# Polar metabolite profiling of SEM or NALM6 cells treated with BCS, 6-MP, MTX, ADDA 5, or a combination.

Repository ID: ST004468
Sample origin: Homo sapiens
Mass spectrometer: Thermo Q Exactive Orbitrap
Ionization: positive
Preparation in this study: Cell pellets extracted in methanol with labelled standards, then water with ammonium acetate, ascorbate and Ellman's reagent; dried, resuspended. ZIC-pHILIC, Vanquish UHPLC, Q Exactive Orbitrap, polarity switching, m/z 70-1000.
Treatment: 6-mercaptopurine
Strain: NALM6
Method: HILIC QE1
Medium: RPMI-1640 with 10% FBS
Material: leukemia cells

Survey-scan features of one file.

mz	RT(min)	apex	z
180.076	3.85	1.1e5	-
149.059	3.85	9.4e4	-
111.081	3.87	5.9e5	-
128.101	3.87	5.6e5	-
146.081	3.87	3.5e5	-
137.058	3.87	3.1e5	-
286.091	3.87	2.1e5	-
203.055	3.87	1.6e5	-
371.108	3.87	1.6e5	-
184.108	3.87	1.6e5	-
298.111	3.87	1.5e5	-
160.060	3.87	1.5e5	-
254.084	3.87	1.3e5	-
199.116	3.87	1.0e5	-
442.037	3.87	9.6e4	-
213.159	3.87	8.0e4	-
140.081	3.90	7.3e5	-
111.066	3.90	4.6e5	-
163.097	3.90	4.2e5	-
146.044	3.90	2.9e5	-
118.065	3.90	2.7e5	-
103.054	3.90	1.9e5	-
785.587	3.90	1.7e5	-
152.107	3.90	1.6e5	-
396.979	3.90	1.4e5	-
283.092	3.90	1.4e5	-
304.113	3.90	1.3e5	-
147.080	3.90	1.2e5	-
258.060	3.90	1.2e5	-
282.116	3.90	9.1e4	-
187.079	3.93	2.8e5	-
187.071	3.95	3.9e5	-
221.092	3.95	1.2e5	-
174.095	3.95	1.1e5	-
127.039	3.98	1.2e5	-
176.105	3.98	1.1e5	-
200.183	3.98	1.0e5	-
191.066	4.01	1.3e5	-
162.055	4.03	6.0e5	-
380.984	4.03	4.8e5	-
612.999	4.03	3.1e5	-
200.001	4.03	1.3e5	-
304.102	4.03	1.3e5	-
196.079	4.03	1.2e5	-
628.994	4.03	1.1e5	-
283.038	4.03	9.1e4	-
114.066	4.06	7.0e5	-
163.097	4.06	6.7e5	-
284.069	4.06	6.6e5	-
139.074	4.06	5.4e5	-
85.076	4.06	4.8e5	-
241.064	4.06	2.2e5	-
113.034	4.06	1.8e5	-
76.039	4.06	1.5e5	-
148.087	4.06	1.3e5	-
418.007	4.06	1.2e5	-
178.159	4.06	1.1e5	-
174.127	4.06	1.0e5	-
225.069	4.06	9.6e4	-
291.118	4.09	7.1e5	1
254.125	4.09	2.5e5	-
345.129	4.09	1.1e5	-
452.021	4.09	1.1e5	-
303.118	4.09	9.8e4	-
165.065	4.11	8.0e5	-
227.048	4.11	2.6e5	-
290.240	4.11	1.1e5	-
273.119	4.14	6.7e5	-
294.054	4.14	1.3e5	-
211.053	4.16	1.0e5	-
316.041	4.16	7.8e4	-
108.044	4.22	1.2e5	-
166.049	4.24	6.0e5	-
244.081	4.24	5.3e5	-
271.038	4.24	4.1e5	-
185.055	4.24	3.8e5	-
348.064	4.24	1.1e5	-
251.185	4.24	8.2e4	-
150.026	4.24	7.8e4	-
455.032	4.27	3.4e5	-
377.984	4.27	3.0e5	-
424.026	4.27	2.2e5	-
398.011	4.27	1.7e5	-
316.102	4.27	1.6e5	-
366.985	4.27	7.8e4	-
190.049	4.30	2.0e5	-
401.984	4.30	1.3e5	-
406.015	4.32	2.0e5	-
181.990	4.32	1.4e5	-
202.084	4.32	1.2e5	-
581.009	4.32	1.1e5	-
247.093	4.32	1.0e5	-
355.005	4.32	6.8e4	-
379.976	4.35	5.6e5	-
124.049	4.35	3.7e5	-
124.094	4.35	3.6e5	-
274.103	4.35	2.7e5	-
544.032	4.35	2.2e5	-
282.054	4.35	2.0e5	-
330.081	4.35	2.0e5	-
382.999	4.35	1.8e5	-
196.006	4.35	1.1e5	-
304.102	4.35	1.0e5	-
768.588	4.35	1.0e5	-
254.084	4.35	8.7e4	-
213.159	4.35	7.6e4	-
167.045	4.35	7.0e4	-
202.094	4.38	3.1e5	-
209.092	4.38	1.2e5	-
102.091	4.38	1.0e5	-
237.163	4.38	9.0e4	-
185.100	4.38	8.8e4	-
82.052	4.40	7.3e5	-
158.044	4.40	3.5e5	-
226.070	4.40	2.0e5	-
276.127	4.40	1.5e5	-
335.106	4.40	1.3e5	-
301.089	4.40	1.3e5	-
314.134	4.40	1.2e5	-
147.080	4.40	1.2e5	-
719.576	4.40	1.1e5	-
548.228	4.40	1.0e5	-
193.158	4.40	9.7e4	-
122.060	4.43	6.7e5	-
413.983	4.43	3.6e5	-
204.122	4.43	3.1e5	-
286.139	4.43	2.9e5	-
212.072	4.43	2.2e5	-
174.089	4.43	1.6e5	-
182.044	4.43	1.5e5	-
103.039	4.43	1.4e5	-
121.069	4.43	1.2e5	-
198.185	4.43	1.1e5	-
280.100	4.43	1.1e5	-
139.086	4.43	1.1e5	-
484.254	4.43	9.9e4	-
234.060	4.43	9.7e4	-
109.052	4.43	9.7e4	-
266.113	4.43	8.7e4	-
432.096	4.43	8.5e4	-
256.046	4.46	2.6e5	-
142.073	4.46	8.5e4	-
813.974	4.48	1.8e5	-
430.000	4.48	1.7e5	-
448.232	4.48	8.8e4	-
315.174	4.48	8.5e4	-
258.097	4.48	7.5e4	-
367.005	4.51	3.7e5	-
148.087	4.51	2.7e5	-
150.102	4.51	1.1e5	-
380.964	4.51	1.1e5	-
294.054	4.51	1.0e5	-
239.148	4.51	7.4e4	-
138.122	4.54	1.2e5	-
89.997	4.56	2.4e5	-
89.995	4.56	1.8e5	-
147.091	4.56	9.8e4	-
103.500	4.56	9.5e4	-
794.604	4.56	8.6e4	-
134.106	4.56	8.5e4	-
395.995	4.61	4.5e5	-
395.971	4.61	3.6e5	-
124.124	4.61	3.2e5	-
266.088	4.61	2.5e5	-
282.054	4.61	1.1e5	-
211.169	4.61	1.0e5	-
133.079	4.61	7.4e4	-
144.982	4.64	7.0e5	-
184.006	4.64	3.0e5	-
146.980	4.64	2.9e5	-
365.996	4.64	2.3e5	-
153.042	4.64	2.0e5	-
413.968	4.64	1.6e5	-
581.009	4.64	1.2e5	-
187.180	4.67	2.8e5	-
257.039	4.67	1.1e5	-
418.007	4.67	1.0e5	-
264.107	4.69	2.4e5	-
338.341	4.69	1.6e5	-
332.097	4.72	5.3e5	-
238.082	4.72	3.0e5	-
413.021	4.72	2.6e5	-
362.973	4.72	2.4e5	-
341.097	4.75	7.3e5	1
384.085	4.75	7.0e5	-
225.086	4.75	6.7e5	-
398.977	4.75	6.4e5	-
385.087	4.75	6.2e5	-
323.087	4.75	5.8e5	-
561.074	4.75	4.5e5	-
522.081	4.75	4.3e5	-
454.054	4.75	4.2e5	-
269.076	4.75	4.2e5	-
345.086	4.75	4.0e5	-
348.064	4.75	3.7e5	-
260.076	4.75	3.6e5	-
127.050	4.75	3.4e5	-
550.075	4.75	3.3e5	-
498.135	4.75	2.9e5	-
276.071	4.75	2.6e5	-
242.065	4.75	2.5e5	-
356.108	4.75	2.4e5	-
199.983	4.75	2.4e5	-
305.097	4.75	2.3e5	-
354.082	4.75	2.3e5	-
413.082	4.75	2.1e5	-
394.070	4.75	1.8e5	-
420.049	4.75	1.8e5	-
357.092	4.75	1.6e5	-
209.055	4.75	1.3e5	-
135.055	4.75	1.3e5	-
254.065	4.75	1.1e5	-
309.065	4.75	1.0e5	-
194.092	4.75	9.9e4	-
215.066	4.77	5.6e5	-
316.066	4.77	3.7e5	-
317.097	4.77	3.4e5	-
351.010	4.77	3.2e5	-
591.084	4.77	2.7e5	-
217.097	4.77	2.3e5	-
399.103	4.77	2.2e5	-
200.055	4.77	1.8e5	-
329.061	4.77	1.7e5	-
274.091	4.77	1.6e5	-
228.134	4.77	1.5e5	-
371.108	4.77	1.4e5	-
451.101	4.77	1.3e5	-
421.335	4.77	1.1e5	-
338.098	4.77	1.1e5	-
816.930	4.80	5.4e5	-
319.020	4.80	4.7e5	-
233.113	4.80	3.2e5	-
526.022	4.80	2.4e5	-
335.015	4.80	1.9e5	-
352.017	4.80	1.7e5	-
217.118	4.80	1.6e5	-
223.071	4.80	1.5e5	-
318.081	4.80	1.3e5	-
283.038	4.80	1.1e5	-
138.115	4.83	6.0e5	-
162.076	4.83	4.4e5	-
244.093	4.83	3.8e5	-
212.102	4.83	3.2e5	-
163.097	4.83	3.1e5	-
317.134	4.83	2.3e5	-
115.050	4.83	2.0e5	-
200.103	4.83	1.9e5	-
181.097	4.83	1.9e5	-
389.118	4.83	1.6e5	-
301.089	4.83	1.5e5	-
258.060	4.83	1.4e5	-
132.096	4.83	1.4e5	-
299.087	4.83	1.4e5	-
172.133	4.83	1.4e5	-
228.232	4.83	1.4e5	-
117.066	4.83	1.4e5	-
91.107	4.83	1.3e5	-
188.091	4.83	1.3e5	-
182.092	4.83	1.1e5	-
268.092	4.83	1.1e5	-
170.044	4.83	1.0e5	-
188.055	4.85	5.8e5	-
272.087	4.85	5.7e5	-
434.935	4.85	5.3e5	-
361.123	4.85	4.7e5	-
227.066	4.85	3.6e5	-
154.061	4.85	3.3e5	-
369.092	4.85	3.2e5	-
206.066	4.85	3.1e5	-
230.065	4.85	2.9e5	-
259.092	4.85	2.8e5	-
185.055	4.85	2.4e5	-
219.097	4.85	2.3e5	-
212.055	4.85	2.2e5	-
296.097	4.85	2.0e5	-
445.177	4.85	1.9e5	-
303.118	4.85	1.8e5	-
154.097	4.85	1.7e5	-
166.071	4.85	1.5e5	-
720.588	4.85	1.5e5	-
345.129	4.85	1.4e5	-
256.081	4.85	1.3e5	-
185.044	4.85	1.3e5	-
255.061	4.85	1.2e5	-
181.060	4.85	1.0e5	-
312.114	4.88	4.3e5	-
299.123	4.88	4.0e5	-
277.102	4.88	3.9e5	-
310.110	4.88	3.3e5	-
325.102	4.88	3.3e5	-
233.065	4.88	2.9e5	-
379.047	4.88	2.8e5	-
437.079	4.88	2.2e5	-
239.138	4.88	2.1e5	-
350.080	4.88	2.0e5	-
196.108	4.88	2.0e5	-
251.102	4.88	2.0e5	-
759.572	4.88	1.9e5	-
76.039	4.88	1.7e5	-
214.180	4.88	1.6e5	-
234.148	4.88	1.5e5	-
254.084	4.88	1.3e5	-
326.105	4.88	1.3e5	-
158.081	4.88	1.2e5	-
164.091	4.88	1.2e5	-
304.102	4.88	1.2e5	-
283.092	4.88	1.2e5	-
167.038	4.88	1.2e5	-
373.124	4.88	1.1e5	-
322.093	4.91	2.1e5	-
502.243	4.91	1.9e5	-
419.113	4.91	1.8e5	-
89.071	4.91	1.7e5	-
239.148	4.91	1.7e5	-
768.587	4.91	1.2e5	-
330.336	4.91	1.1e5	-
143.034	4.91	9.7e4	-
238.089	4.93	2.0e5	-
215.055	4.93	1.7e5	-
331.113	4.96	5.6e5	-
838.912	4.96	2.6e5	-
167.092	4.96	2.6e5	-
270.315	4.96	2.4e5	-
359.126	4.96	1.9e5	-
439.223	4.96	1.3e5	-
140.034	4.99	4.3e5	-
228.097	4.99	2.5e5	-
176.139	4.99	2.1e5	-
129.102	4.99	1.3e5	-
217.082	5.01	6.3e5	-
366.075	5.01	6.2e5	1
227.102	5.01	6.0e5	-
155.068	5.01	4.8e5	-
190.071	5.01	3.8e5	-
253.079	5.01	3.6e5	-
104.053	5.01	3.4e5	-
172.067	5.01	3.4e5	-
187.071	5.01	3.2e5	-
837.917	5.01	2.8e5	-
131.081	5.01	2.7e5	-
130.061	5.01	2.7e5	-
314.134	5.01	2.1e5	-
304.113	5.01	2.0e5	-
522.251	5.01	1.8e5	-
198.104	5.01	1.7e5	-
237.086	5.01	1.6e5	-
258.097	5.01	1.5e5	-
548.228	5.01	1.5e5	-
456.916	5.01	1.4e5	-
144.080	5.01	1.3e5	-
374.362	5.01	1.3e5	-
139.086	5.01	1.2e5	-
200.183	5.01	1.2e5	-
312.126	5.01	1.2e5	-
328.175	5.01	1.2e5	-
203.112	5.01	1.1e5	-
109.063	5.04	6.7e5	-
86.060	5.04	5.9e5	-
358.367	5.04	3.7e5	-
396.198	5.04	2.8e5	-
140.044	5.04	1.9e5	-
166.053	5.04	1.8e5	-
163.071	5.04	1.7e5	-
135.080	5.04	1.5e5	-
164.055	5.04	1.4e5	-
282.132	5.04	9.2e4	-
378.075	5.04	9.2e4	-
420.318	5.04	8.8e4	-
461.358	5.07	3.0e5	-
152.034	5.07	2.1e5	-
124.039	5.07	2.1e5	-
146.060	5.07	1.7e5	-
137.045	5.07	1.7e5	-
215.130	5.07	1.2e5	-
236.053	5.07	1.1e5	-
107.065	5.07	1.0e5	-
173.055	5.09	7.7e5	-
158.068	5.09	5.3e5	-
440.942	5.09	4.3e5	-
852.888	5.09	2.5e5	-
272.074	5.09	2.1e5	-
286.248	5.09	1.3e5	-
192.138	5.09	1.1e5	-
836.914	5.12	7.9e5	-
721.506	5.12	5.6e5	-
286.103	5.12	4.6e5	-
189.073	5.12	2.9e5	-
178.049	5.12	2.6e5	-
747.608	5.12	1.7e5	-
320.060	5.12	1.6e5	-
356.167	5.12	1.5e5	-
338.157	5.12	1.5e5	-
808.583	5.12	1.5e5	-
234.076	5.12	1.4e5	-
276.195	5.12	1.3e5	-
521.196	5.12	1.3e5	-
204.100	5.12	1.3e5	-
213.123	5.12	1.0e5	-
124.093	5.15	6.3e5	-
126.066	5.15	1.4e5	-
